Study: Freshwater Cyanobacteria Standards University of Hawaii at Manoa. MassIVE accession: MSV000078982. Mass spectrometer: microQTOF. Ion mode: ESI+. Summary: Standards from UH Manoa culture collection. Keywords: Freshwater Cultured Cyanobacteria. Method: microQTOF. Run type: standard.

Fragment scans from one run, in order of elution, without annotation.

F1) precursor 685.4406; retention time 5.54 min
225.0347 2
226.0556 1
230.0891 2
291.2491 2
299.0682 2
353.1594 1
445.4560 1
458.0424 1
482.8302 1
573.3492 2
628.7672 2
682.9879 2
683.4551 3
685.4407 100

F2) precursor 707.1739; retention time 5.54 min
356.0735 10
361.1220 11
439.2015 22
495.2657 39
551.3357 40
552.3353 12
569.8896 11
607.3904 35
608.3886 13
663.4581 74
664.4597 16
703.5115 18
705.5032 30
707.1730 100

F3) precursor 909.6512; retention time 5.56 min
299.0659 6
355.0702 20
356.0837 4
359.0247 5
360.0326 5
371.0982 11
372.1022 4
415.0451 4
429.0848 11
429.2859 4
431.0926 4
445.1202 13
879.9865 4
909.6539 100

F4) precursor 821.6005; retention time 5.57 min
255.2326 1
333.2396 1
478.8640 1
511.1210 1
556.7273 1
644.0763 1
655.2219 1
758.0073 1
759.5019 1
772.1323 1
807.5300 1
817.6761 1
819.6135 1
821.5985 100

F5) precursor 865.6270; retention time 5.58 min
310.1260 4
421.8693 3
543.1000 5
581.4213 4
661.4699 4
721.4819 4
727.4699 5
738.4978 4
770.0082 4
847.5210 4
862.2637 5
862.5632 3
863.6352 3
865.6274 100

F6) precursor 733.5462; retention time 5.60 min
57.9616 1
225.1651 1
381.9338 1
439.1840 1
474.9070 1
495.2805 2
496.1291 1
527.6085 1
676.1085 1
730.0087 1
730.1477 1
730.5252 1
731.6711 1
733.5452 100

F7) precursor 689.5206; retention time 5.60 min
340.0934 1
685.4413 2
686.4404 5
686.9330 1
687.4543 1
689.5217 100

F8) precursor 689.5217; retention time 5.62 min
150.1306 2
297.1751 1
550.9966 1
583.4674 2
646.4080 1
647.3645 1
685.4293 4
686.2070 1
686.4379 14
686.9586 4
687.1257 1
687.3016 2
687.4437 10
689.5197 100

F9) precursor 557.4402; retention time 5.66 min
281.9258 2
283.2653 2
342.1537 1
417.8463 2
419.8685 2
446.6946 2
468.0694 2
473.3524 2
479.9072 2
495.0981 6
496.0865 3
554.4041 2
555.4479 1
557.4384 100

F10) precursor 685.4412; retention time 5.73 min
685.4421 100

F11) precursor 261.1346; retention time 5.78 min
61.9284 9
230.0987 10
247.1205 18
261.1330 100

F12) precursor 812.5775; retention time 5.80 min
147.9284 3
148.1145 4
150.1339 100
151.1354 17
212.0196 4
290.9989 3
425.3329 3
469.3528 4
484.3441 3
741.6018 3
757.5356 3
765.8570 6

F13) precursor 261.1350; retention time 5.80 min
248.1236 14
261.1336 100

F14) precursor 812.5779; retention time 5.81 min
106.8546 3
150.1329 100
151.1370 8
369.2837 4
487.3087 3
555.5397 4
565.5457 3

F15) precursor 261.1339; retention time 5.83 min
158.8607 14
245.1105 4
261.1354 100

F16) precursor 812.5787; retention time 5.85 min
150.1321 100
151.1397 15
244.1335 4
261.1424 4
302.9167 5
506.3473 4
511.1207 5
605.3958 5
606.3686 4
615.5228 4
633.4914 4
748.4746 5
808.5810 7
809.6998 4

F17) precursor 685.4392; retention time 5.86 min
150.1305 1
317.1477 1
355.7276 1
389.2689 1
409.3035 1
425.8720 1
514.7299 1
545.0872 2
643.4131 1
652.6301 1
681.5668 2
682.4244 1
682.5529 1
685.4380 100

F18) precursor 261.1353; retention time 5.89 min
207.1106 93
244.1235 100
245.1105 86
257.7644 31

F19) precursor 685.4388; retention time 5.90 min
225.0599 1
401.2319 1
410.1035 1
513.1114 1
533.2755 1
560.8108 1
627.5370 1
677.0038 1
679.0620 1
681.5804 1
682.4097 1
682.5682 3
683.3957 2
685.4397 100

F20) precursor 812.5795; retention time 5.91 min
135.1018 14
150.1328 100
151.1365 14
320.0947 6
323.1813 6
435.1967 7
517.3364 7
559.2570 11
603.4055 8
639.3932 7
647.5566 6
705.5275 6
737.8569 10
810.6487 7

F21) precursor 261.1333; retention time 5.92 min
165.1890 50
211.7877 44
248.1437 100

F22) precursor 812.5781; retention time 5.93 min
150.1332 100
151.1376 30
291.1947 11
327.2392 10
511.1063 9
563.3346 8
567.0778 7
621.4200 8
701.4191 14
704.6135 13
788.0490 13
809.1974 9
809.5753 16
810.6437 9

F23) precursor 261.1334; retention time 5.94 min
189.1086 50
232.1240 100
259.1375 59

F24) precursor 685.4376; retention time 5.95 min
150.1305 1
314.1578 1
384.8670 1
391.4099 1
495.2491 1
501.2822 1
553.3483 1
553.8582 1
617.4696 1
636.1575 1
647.4456 1
682.5836 2
683.4508 2
685.4384 100

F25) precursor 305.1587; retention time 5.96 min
245.9895 3
249.1086 3
303.1497 6
305.1600 100

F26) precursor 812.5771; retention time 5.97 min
150.1312 100
151.1424 12
193.1003 12
218.1050 13
291.2055 11
320.1631 17
496.2568 10
503.3824 17
511.1207 12
640.4414 13
727.9686 14
808.5266 14
809.0523 15
809.5499 13

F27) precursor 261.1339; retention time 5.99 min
259.1170 13
261.1317 100

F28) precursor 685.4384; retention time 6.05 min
348.9791 1
394.0374 1
408.9296 1
429.0879 1
543.0798 2
544.0905 1
580.4534 1
581.1140 1
582.3747 1
593.5188 1
681.5060 1
681.9055 1
683.4409 1
685.4393 100

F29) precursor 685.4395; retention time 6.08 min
283.2653 1
372.1802 1
386.8955 1
530.1740 2
543.0880 1
544.1053 1
569.5397 2
626.3559 1
665.6242 1
673.5583 1
679.3943 2
683.4247 3
683.9378 1
685.4384 100

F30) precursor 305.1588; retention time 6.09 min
212.2424 8
261.2248 4
303.1497 5
305.1577 100
